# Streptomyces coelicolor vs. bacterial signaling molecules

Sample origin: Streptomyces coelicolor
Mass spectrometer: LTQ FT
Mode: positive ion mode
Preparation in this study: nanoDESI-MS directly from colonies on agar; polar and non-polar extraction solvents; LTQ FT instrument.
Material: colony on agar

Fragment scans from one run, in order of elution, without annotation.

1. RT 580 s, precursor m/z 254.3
140.0; 33
193.1; 10
194.0; 837
195.0; 999
196.0; 99
212.0; 54
220.1; 52
235.0; 14
236.0; 22
237.1; 825
238.0; 124

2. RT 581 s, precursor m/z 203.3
73.9; 416
84.8; 118
100.0; 103
105.0; 77
110.0; 162
116.1; 77
117.9; 813
119.1; 314
122.0; 112
124.1; 113
143.0; 617
158.1; 260
159.1; 116
174.0; 201
175.1; 105
184.1; 99
185.0; 999
186.1; 125

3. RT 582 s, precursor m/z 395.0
120.0; 41
161.0; 43
175.1; 47
206.9; 73
225.9; 43
229.9; 127
238.1; 288
239.0; 240
240.1; 52
247.8; 100
252.1; 170
253.0; 127
362.3; 89
376.0; 90
377.1; 169
378.2; 88
379.2; 999
380.2; 269

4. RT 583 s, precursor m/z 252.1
92.0; 19
134.9; 165
136.0; 19
143.9; 222
145.1; 27
159.1; 32
185.1; 58
207.0; 67
208.1; 28
210.2; 39
222.1; 28
224.1; 542
225.0; 179
234.1; 92
235.0; 108
236.0; 43
237.0; 520
238.0; 999

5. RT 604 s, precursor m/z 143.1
59.9; 64
68.9; 16
70.9; 27
74.0; 35
75.0; 11
81.0; 22
83.0; 32
84.9; 14
96.0; 34
96.9; 869
98.0; 57
100.9; 165
107.0; 47
123.9; 49
124.9; 999
126.0; 20
